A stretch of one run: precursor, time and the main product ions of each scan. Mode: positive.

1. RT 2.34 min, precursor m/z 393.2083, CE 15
mass;rel_int
393.209;100.0

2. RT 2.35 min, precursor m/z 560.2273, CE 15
mass;rel_int
101.072;38.2
120.079;33.2
127.054;61.5
129.101;32.7
171.076;56.1
189.089;50.6
238.056;60.5
446.662;42.2
472.689;38.2
500.705;46.6
508.687;36.7
509.708;100.0
514.206;39.7
521.200;35.7
521.527;40.7
525.147;32.7
525.199;43.1
525.257;41.2
527.532;75.4
533.876;42.2
534.549;32.7
539.945;40.2

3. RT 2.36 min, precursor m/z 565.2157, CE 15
mass;rel_int
70.029;40.6
72.081;64.0
74.062;38.2
84.045;42.4
84.082;41.2
120.082;100.0
129.064;48.1
129.102;82.6
130.051;38.3
140.071;62.2
145.103;46.3
168.081;40.6
171.076;71.5
185.040;37.4
237.077;36.0
256.090;51.4
293.030;36.0
302.044;43.9
311.045;40.2
346.109;39.8
346.125;45.3
509.480;37.4

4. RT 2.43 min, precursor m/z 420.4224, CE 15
mass;rel_int
83.061;59.3
111.057;100.0
170.991;61.6
171.080;71.7
186.053;53.5
189.131;66.3
209.097;52.3
236.066;65.1
238.028;66.3
253.065;51.2
289.110;59.3
305.936;58.2
311.120;86.0
365.716;53.5
367.144;70.9
376.651;59.3
379.150;75.6
392.124;52.3
395.126;55.8
400.151;64.0
402.674;82.6
408.154;65.1

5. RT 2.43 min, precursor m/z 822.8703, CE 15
mass;rel_int
72.081;43.4
86.096;26.8
118.087;32.1
129.101;49.4
169.062;37.5
175.108;45.1
189.085;42.2
203.105;26.8
271.143;33.7
300.116;32.0
429.160;33.7
505.222;43.9
506.222;29.4
677.794;30.5
697.796;37.0
725.308;30.2
756.569;27.0
812.863;49.9
813.363;54.5
821.344;48.1
821.364;45.2
822.865;100.0

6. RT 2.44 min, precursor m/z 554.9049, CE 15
mass;rel_int
97.103;26.2
110.106;32.5
115.862;23.8
167.047;42.1
178.013;27.0
203.103;27.0
276.827;43.7
306.907;24.6
306.926;31.0
309.118;27.0
349.881;32.5
385.200;36.5
408.212;100.0
425.687;31.7
455.212;28.6
456.002;26.2
471.220;88.1
473.366;40.5
477.081;34.1
522.809;43.7
542.872;33.3
550.608;24.6

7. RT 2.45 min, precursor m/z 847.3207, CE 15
mass;rel_int
184.978;31.3
212.062;71.1
218.089;51.8
313.113;36.1
323.065;33.7
408.062;37.4
418.194;31.3
424.800;39.8
426.147;39.8
457.220;36.1
460.117;38.5
504.830;100.0
603.146;33.7
623.748;33.7
647.312;62.6
752.257;33.7
767.859;33.7
785.735;42.2
822.939;59.0
825.805;36.1
826.776;32.5
840.747;45.8

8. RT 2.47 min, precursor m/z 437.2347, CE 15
mass;rel_int
437.235;100.0

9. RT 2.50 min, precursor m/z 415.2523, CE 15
mass;rel_int
70.065;37.8
127.111;16.2
137.968;19.6
156.043;18.9
174.020;17.6
191.007;18.9
193.015;16.2
195.070;36.5
199.080;32.4
200.077;25.7
201.139;22.3
233.028;100.0
243.017;15.5
248.826;18.2
249.830;33.8
252.955;13.5
258.899;19.6
292.252;27.0
311.828;16.9
337.984;23.0
375.973;14.2
385.238;20.9

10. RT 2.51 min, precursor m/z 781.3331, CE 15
mass;rel_int
112.034;7.5
129.105;7.3
181.061;9.8
307.120;10.2
314.219;8.8
572.226;7.7
604.836;10.2
616.368;7.7
624.094;15.5
638.987;14.9
640.665;7.7
643.941;7.9
665.769;9.8
675.293;8.2
688.275;7.1
689.756;7.9
695.364;12.0
715.330;8.2
721.044;14.7
752.370;10.6
760.705;11.8
781.335;100.0

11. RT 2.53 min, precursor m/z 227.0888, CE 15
mass;rel_int
65.978;76.9
80.060;55.4
89.861;42.7
102.065;90.8
102.918;40.0
126.894;93.8
134.886;100.0
138.869;90.8
140.128;40.0
140.148;63.1
146.921;46.1
148.098;43.1
148.919;61.5
149.098;44.6
167.917;80.0
167.978;40.0
182.106;41.5
186.003;63.1
192.928;43.1
194.910;81.5
216.905;43.1
218.188;58.4

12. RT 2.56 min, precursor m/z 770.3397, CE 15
mass;rel_int
120.080;100.0
126.055;35.6
129.103;70.3
199.070;38.6
274.102;51.5
379.091;50.5
388.895;42.6
538.535;46.5
576.131;35.6
593.790;36.6
594.339;40.6
616.249;36.6
643.963;64.4
650.953;47.5
669.638;35.6
699.312;49.5
711.385;47.5
712.806;61.0
715.025;44.6
753.338;37.6
761.844;36.6
763.365;44.6

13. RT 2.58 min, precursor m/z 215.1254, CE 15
mass;rel_int
112.958;54.8
120.080;74.2
125.018;77.4
126.985;74.2
130.927;54.8
133.930;100.0
134.890;67.7
134.944;90.3
147.090;61.3
149.907;51.6
163.068;48.4
181.058;96.5
183.082;45.2
193.933;74.2
215.124;77.0

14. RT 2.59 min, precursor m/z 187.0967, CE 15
mass;rel_int
81.057;78.6
83.049;100.0
87.015;60.7
88.020;67.9
88.952;57.1
118.063;63.9
120.990;57.1
122.956;96.4
123.097;100.0
142.068;70.8

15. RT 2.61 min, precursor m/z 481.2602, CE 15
mass;rel_int
481.261;100.0

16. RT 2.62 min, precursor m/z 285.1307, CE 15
mass;rel_int
76.933;22.2
95.967;20.3
102.045;18.5
116.931;21.8
130.005;22.2
132.903;15.1
141.951;26.5
153.073;14.7
174.863;21.8
206.871;16.1
207.877;15.6
209.067;15.1
209.836;19.4
209.871;72.2
209.876;100.0
210.874;29.3
211.179;22.2
227.888;46.9
228.065;16.6
251.903;22.7
261.816;15.6
285.133;56.8

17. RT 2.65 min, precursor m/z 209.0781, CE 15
mass;rel_int
72.939;11.3
84.961;15.3
98.962;13.1
111.891;11.3
112.955;11.9
126.960;9.5
132.904;28.0
132.962;8.3
149.905;85.1
149.910;100.0
150.916;30.4
150.946;8.9
151.904;11.3
151.919;24.5
154.078;13.7
165.073;11.9
167.915;35.8
168.917;18.5
185.929;26.9
191.933;15.5
195.113;20.9
196.198;13.7

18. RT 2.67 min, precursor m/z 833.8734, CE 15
mass;rel_int
127.110;37.3
130.108;55.1
199.076;35.6
313.258;36.5
379.200;36.5
410.494;39.0
476.421;48.3
501.692;34.7
502.910;35.6
505.221;50.8
570.219;51.7
602.776;66.9
632.754;63.6
669.688;41.5
700.234;53.4
738.322;37.3
785.472;35.6
793.780;38.0
807.967;42.4
819.009;100.0
827.780;66.9
833.871;91.5

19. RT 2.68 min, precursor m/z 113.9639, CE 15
mass;rel_int
59.428;100.0

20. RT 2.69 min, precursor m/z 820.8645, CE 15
mass;rel_int
70.066;40.4
171.076;47.5
303.065;40.6
334.142;44.6
370.138;50.5
476.261;47.5
514.215;37.6
569.294;36.6
668.800;50.5
704.833;37.6
705.295;51.5
715.283;38.6
721.890;91.1
724.473;91.1
727.323;65.3
745.113;37.6
782.273;75.2
782.788;67.3
792.394;35.6
794.339;65.3
811.862;100.0
820.870;49.9

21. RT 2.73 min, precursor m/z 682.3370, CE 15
mass;rel_int
86.096;58.5
195.089;26.8
241.064;30.1
256.027;38.2
285.126;26.0
307.962;34.2
309.085;51.2
356.122;37.4
387.826;34.2
399.187;26.0
407.236;40.6
444.018;27.6
453.982;33.3
498.595;26.8
516.002;29.3
538.258;23.6
540.029;100.0
553.716;26.0
593.262;32.5
617.229;39.8
635.757;28.5
638.799;25.2

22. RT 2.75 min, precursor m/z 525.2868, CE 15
mass;rel_int
525.287;100.0

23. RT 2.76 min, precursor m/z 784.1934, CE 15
mass;rel_int
236.115;23.7
422.483;23.2
459.756;21.3
463.807;23.2
490.576;40.3
491.302;59.3
634.799;20.4
639.408;20.4
649.293;23.7
696.429;20.9
712.730;26.5
723.658;25.1
747.674;23.7
753.984;32.2
757.374;39.4
763.686;26.1
776.976;46.5
780.377;20.9
780.781;31.3
780.800;42.2
782.322;30.8
784.188;100.0

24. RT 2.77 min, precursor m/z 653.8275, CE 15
mass;rel_int
215.099;47.9
314.282;45.8
324.852;52.1
346.042;67.7
371.943;38.5
373.206;67.7
392.893;44.8
421.299;50.0
459.759;96.9
470.851;36.5
475.230;49.0
476.734;36.5
476.856;41.7
492.379;37.5
550.865;46.9
563.239;63.5
568.231;68.8
577.819;100.0
581.273;75.0
604.279;49.0
637.949;42.7
648.353;44.8

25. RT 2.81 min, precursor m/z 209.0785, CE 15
mass;rel_int
56.015;21.5
66.908;20.2
79.006;39.5
79.931;21.0
94.082;40.3
111.893;26.9
114.128;41.2
132.904;71.6
133.069;23.5
135.106;21.9
138.097;21.9
149.908;80.4
156.071;19.3
167.916;95.0
174.078;19.3
174.900;26.0
175.031;39.5
178.012;100.0
192.099;23.5
196.943;66.4
201.777;29.4
205.911;35.3

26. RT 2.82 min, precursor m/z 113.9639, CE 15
mass;rel_int
94.949;100.0

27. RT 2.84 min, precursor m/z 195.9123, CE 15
mass;rel_int
75.947;38.2
89.939;36.0
89.943;22.3
96.964;40.0
107.048;32.6
115.059;30.9
120.952;100.0
124.904;27.3
156.966;65.5
156.992;29.1
176.058;34.5

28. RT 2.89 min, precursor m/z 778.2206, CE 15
mass;rel_int
154.036;35.4
185.091;29.2
197.124;28.6
207.090;34.7
316.159;29.2
372.437;38.1
408.477;34.7
450.139;31.3
457.751;32.6
503.440;42.8
530.618;56.4
560.872;51.7
578.425;28.6
587.186;44.2
590.790;30.6
617.287;44.2
694.308;34.0
702.014;29.2
704.222;100.0
729.705;37.4
748.376;53.1
773.070;32.0

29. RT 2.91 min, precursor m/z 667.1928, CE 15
mass;rel_int
95.015;50.4
110.074;51.8
112.073;62.4
134.938;50.4
187.105;100.0
191.119;43.8
246.125;43.8
260.113;44.7
374.308;65.0
413.217;45.1
427.236;55.7
466.151;43.8
496.792;66.4
512.279;46.4
534.268;51.8
544.943;74.3
551.297;45.1
553.300;65.0
565.784;43.8
576.286;57.1
577.385;50.4
644.826;50.4

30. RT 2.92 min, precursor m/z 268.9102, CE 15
mass;rel_int
97.992;77.4
111.893;42.8
116.936;19.0
132.903;100.0
139.865;46.4
139.992;17.9
161.985;17.9
169.869;31.0
186.883;19.9
187.891;59.5
191.875;19.0
194.002;31.6
202.851;26.2
203.116;25.0
207.011;17.9
209.089;21.4
210.884;45.2
211.994;25.0
212.880;19.0
213.842;38.1
222.880;17.9
226.922;35.7

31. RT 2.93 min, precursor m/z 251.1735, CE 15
mass;rel_int
85.065;19.8
108.013;44.8
115.055;18.0
132.904;97.7
133.903;29.1
133.913;50.0
147.116;25.6
149.905;69.9
150.037;22.1
150.906;19.8
150.915;100.0
151.907;28.5
151.922;64.0
152.046;19.2
167.915;26.1
169.918;20.9
172.850;27.9
172.860;25.0
190.866;22.7
191.934;21.5
212.064;17.4
237.818;16.9

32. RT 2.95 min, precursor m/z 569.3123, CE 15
mass;rel_int
569.312;100.0

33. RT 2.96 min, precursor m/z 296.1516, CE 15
mass;rel_int
116.981;44.9
149.909;34.7
152.986;95.9
171.858;44.9
171.870;36.7
186.861;38.8
192.871;34.7
194.878;42.8
209.870;100.0
218.015;32.6
218.985;63.3
220.884;55.1
237.931;30.6
242.863;79.6
248.994;83.7
276.809;53.1
284.820;57.1
290.850;69.4
293.225;32.6

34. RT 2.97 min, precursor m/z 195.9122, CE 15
mass;rel_int
71.928;30.3
89.931;33.2
107.061;37.5
113.963;54.5
113.966;36.5
123.944;39.3
138.965;100.0
156.960;80.4
162.915;35.5
167.917;30.3
170.091;26.8
175.921;37.5

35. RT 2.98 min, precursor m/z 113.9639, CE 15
mass;rel_int
54.490;100.0

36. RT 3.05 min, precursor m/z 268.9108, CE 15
mass;rel_int
95.965;47.1
98.956;59.7
115.056;59.7
134.988;91.2
137.008;52.6
141.973;50.9
148.919;70.2
153.003;56.2
154.067;56.0
156.891;80.7
156.978;43.8
159.888;89.5
166.932;84.2
170.101;52.6
178.005;87.7
184.993;43.8
185.030;54.4
196.906;50.9
211.007;100.0
214.003;45.6
228.889;57.9
232.829;49.1

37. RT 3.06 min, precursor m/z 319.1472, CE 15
mass;rel_int
84.959;94.0
113.977;32.0
129.028;61.6
132.083;90.0
133.911;34.0
145.073;36.0
167.916;36.0
168.927;46.0
174.949;52.0
185.067;98.0
192.070;28.0
204.983;42.0
209.874;30.0
227.886;100.0
234.863;30.0
240.839;58.9
241.010;64.0
244.914;32.0
247.032;42.0
261.812;66.0
262.176;48.0
303.179;42.0

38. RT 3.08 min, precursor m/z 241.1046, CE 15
mass;rel_int
65.087;33.1
83.967;37.4
95.131;41.7
103.847;37.4
104.972;35.9
113.845;38.8
133.912;67.6
135.013;41.7
151.926;100.0
167.921;33.1
170.066;33.1
173.153;37.4
177.854;47.5
180.899;60.4
185.868;34.5
197.245;87.7
201.770;35.9
205.894;38.8
206.188;41.7
213.076;43.1
217.954;74.8
229.969;61.8

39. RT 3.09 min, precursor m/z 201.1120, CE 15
mass;rel_int
72.936;80.8
79.055;61.5
83.067;65.4
95.087;96.1
117.937;73.1
131.047;100.0
144.868;73.1
150.915;73.1
155.054;76.8
163.008;80.8
189.867;80.8
201.115;92.3

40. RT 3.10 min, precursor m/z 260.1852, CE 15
mass;rel_int
105.074;30.7
111.892;100.0
113.029;47.6
133.912;53.2
136.916;53.1
136.928;27.5
137.869;53.1
147.998;27.5
149.907;60.4
157.101;51.3
157.894;32.4
173.161;33.0
177.874;40.3
177.932;64.1
181.014;27.5
191.863;33.0
192.848;32.6
196.195;27.5
200.869;34.7
200.928;36.6
203.863;47.6
234.102;34.8

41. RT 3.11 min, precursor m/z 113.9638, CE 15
mass;rel_int
91.055;100.0

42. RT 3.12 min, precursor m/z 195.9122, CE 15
mass;rel_int
96.964;53.6
118.937;67.9
136.921;67.9
136.931;100.0
156.956;82.1
165.070;81.9
191.799;57.1

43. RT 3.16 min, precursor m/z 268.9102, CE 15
mass;rel_int
95.975;35.8
97.971;52.8
105.056;28.3
110.977;60.4
130.912;30.2
132.904;28.3
139.868;98.1
145.066;50.9
158.894;50.9
168.889;100.0
182.050;34.0
185.082;35.8
192.914;37.7
197.062;28.3
210.881;79.2
215.062;37.7
215.070;30.2
218.883;71.7
235.819;43.4
246.903;41.5
251.915;41.5
254.211;34.0

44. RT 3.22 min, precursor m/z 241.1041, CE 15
mass;rel_int
64.040;40.7
70.878;98.3
80.068;59.3
104.034;78.0
108.845;100.0
109.101;47.5
126.969;50.8
134.975;40.7
138.138;40.7
150.917;42.4
155.195;39.0
155.865;47.5
167.030;42.4
170.891;40.6
181.020;49.1
181.213;50.8
196.795;52.5
219.752;47.5
220.060;45.8
221.037;64.4
226.059;44.1
231.230;54.2

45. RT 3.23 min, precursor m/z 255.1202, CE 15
mass;rel_int
81.953;49.0
84.961;100.0
93.069;47.4
109.982;77.6
133.905;55.6
133.914;61.6
139.865;81.1
140.988;43.6
148.002;49.3
148.972;45.5
151.916;50.7
155.859;62.5
155.979;75.8
168.985;51.2
170.972;43.6
178.008;58.7
195.911;48.1
195.917;94.9
198.935;47.5
216.942;92.9
220.111;70.1
226.072;45.5

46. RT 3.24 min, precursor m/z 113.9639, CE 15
mass;rel_int
71.226;100.0

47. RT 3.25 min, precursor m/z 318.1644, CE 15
mass;rel_int
103.052;33.7
117.035;63.9
133.910;22.9
134.074;27.6
149.852;25.3
154.021;25.3
156.891;25.3
159.999;24.1
166.011;31.3
186.011;22.9
189.894;37.4
195.066;21.7
201.936;22.9
218.829;30.1
219.898;34.9
234.844;24.1
236.866;25.3
238.980;38.5
251.875;27.7
261.777;100.0
261.826;25.3
269.861;27.7

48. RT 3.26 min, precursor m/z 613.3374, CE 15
mass;rel_int
90.979;54.2
141.064;45.3
184.075;39.6
302.165;39.6
320.955;41.7
366.142;100.0
373.752;54.2
379.353;50.0
389.134;39.6
410.673;39.6
415.655;54.2
421.751;68.8
492.727;47.9
501.680;50.0
522.880;43.8
523.424;60.4
553.372;50.0
556.683;58.3
563.723;41.7
576.724;52.1
578.614;64.6
608.310;56.2

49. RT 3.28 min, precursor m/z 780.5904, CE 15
mass;rel_int
84.045;8.0
110.073;8.0
129.103;8.6
139.957;9.0
277.783;9.0
393.235;9.1
436.971;8.6
459.250;14.1
586.819;8.7
595.327;8.2
624.581;20.0
633.870;8.2
686.558;19.1
746.062;8.5
754.593;10.1
757.592;10.0
757.767;16.1
757.977;13.3
762.910;8.5
770.714;14.1
777.399;16.5
780.590;100.0

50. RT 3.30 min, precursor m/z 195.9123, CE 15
mass;rel_int
72.939;20.3
74.097;23.0
97.971;20.3
98.977;21.6
113.963;77.1
138.947;100.0
156.897;20.3
193.907;51.4

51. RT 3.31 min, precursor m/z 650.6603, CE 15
mass;rel_int
129.105;36.7
170.024;45.6
180.113;45.6
248.175;37.8
251.170;61.1
357.175;40.0
381.209;86.7
384.219;91.1
397.225;52.2
422.250;47.8
438.722;36.7
452.206;76.7
457.047;51.1
459.260;42.2
464.257;61.1
520.280;42.2
578.799;100.0
600.951;45.6
624.249;40.0
624.299;44.4
642.279;36.7
642.307;44.4

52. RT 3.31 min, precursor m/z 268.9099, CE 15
mass;rel_int
130.066;36.9
134.987;14.6
137.964;15.4
141.879;12.3
153.064;20.0
155.866;23.1
155.906;14.6
166.934;31.5
169.875;19.2
173.867;18.5
175.923;13.8
182.918;14.6
199.856;20.0
209.056;13.8
210.210;28.5
210.881;13.1
228.254;100.0
241.108;15.4
244.817;19.2
248.829;15.4
254.246;17.7
258.839;19.2

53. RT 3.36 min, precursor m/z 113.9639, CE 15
mass;rel_int
54.942;46.8
56.952;42.6
68.026;36.2
94.083;34.0
101.989;59.6
107.061;100.0
109.985;46.8

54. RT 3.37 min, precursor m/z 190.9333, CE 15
mass;rel_int
89.861;37.9
91.054;31.7
97.929;34.5
107.048;70.9
126.905;100.0
132.903;34.5
138.954;67.3
149.977;27.3
152.899;27.3

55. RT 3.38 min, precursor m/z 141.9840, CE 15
mass;rel_int
60.314;100.0
64.345;81.7

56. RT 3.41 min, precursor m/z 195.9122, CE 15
mass;rel_int
64.942;45.1
71.097;43.1
72.055;49.0
72.936;56.1
90.962;46.5
101.019;92.1
101.901;50.6
113.964;49.0
115.964;80.4
117.044;60.8
120.956;51.0
134.064;58.8
138.956;62.6
138.964;45.1
142.125;64.7
142.923;100.0
149.122;64.7
152.955;52.9
160.048;51.0
174.821;68.6
178.196;72.6
187.854;49.0

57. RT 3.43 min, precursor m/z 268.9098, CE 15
mass;rel_int
72.939;28.8
74.937;64.4
97.967;30.5
113.965;71.2
115.965;50.8
125.976;47.4
131.907;62.7
132.904;87.8
136.016;100.0
140.072;72.9
143.968;64.4
148.922;59.3
150.899;50.8
153.864;35.4
155.862;61.0
184.040;37.3
198.883;54.2
210.879;59.9
210.884;68.9
233.834;47.5
244.895;44.1
253.087;37.3

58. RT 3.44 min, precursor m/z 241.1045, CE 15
mass;rel_int
70.066;55.9
72.939;61.0
101.975;39.0
124.897;25.4
151.907;35.6
154.075;39.0
158.886;28.8
175.138;25.4
178.142;67.8
211.007;32.2
211.789;25.4
241.107;100.0

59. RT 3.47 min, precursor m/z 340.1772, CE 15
mass;rel_int
53.018;29.6
109.047;27.5
111.865;38.0
114.115;30.3
126.059;33.8
137.008;100.0
159.144;23.2
179.987;31.0
191.866;31.7
194.125;26.0
213.087;28.2
216.915;26.8
247.280;25.3
248.823;36.6
250.183;25.3
259.149;31.0
270.731;30.3
282.284;40.8
293.011;27.5
302.342;30.3
313.908;40.8
340.177;29.6

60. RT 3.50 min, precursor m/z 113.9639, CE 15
mass;rel_int
105.818;100.0

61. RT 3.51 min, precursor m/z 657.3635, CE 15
mass;rel_int
86.096;4.7
150.954;5.3
187.146;7.7
223.105;6.8
254.150;14.1
311.079;5.0
409.830;6.2
417.091;5.3
417.697;5.0
439.007;5.9
448.795;5.6
488.726;12.4
505.805;7.7
512.704;5.9
552.545;5.0
565.324;10.3
568.395;6.8
582.727;9.1
597.360;5.0
610.048;5.6
640.181;7.7
657.363;100.0

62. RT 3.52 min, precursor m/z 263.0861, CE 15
mass;rel_int
60.958;17.0
98.977;35.7
105.033;13.3
116.874;19.7
132.904;32.2
133.914;54.3
134.913;14.3
135.913;27.7
147.910;22.3
151.923;38.4
156.890;100.0
163.922;14.3
168.009;32.1
169.932;26.8
178.897;35.7
179.046;20.6
184.886;20.6
192.903;31.3
194.095;13.4
201.025;26.8
207.802;16.1
258.030;18.8

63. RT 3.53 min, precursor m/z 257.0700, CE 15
mass;rel_int
72.936;57.4
81.070;100.0
115.961;35.2
120.946;35.2
123.992;61.1
130.066;37.0
137.059;70.4
137.898;42.6
139.863;94.4
151.902;100.0
156.079;48.1
157.878;81.5
175.866;37.0
186.020;38.8
187.008;44.4
194.868;64.8
202.001;42.6
203.032;61.1
212.034;50.0
213.853;37.0
216.942;66.5
234.955;48.1

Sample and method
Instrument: Waters SYNAPT G2-S
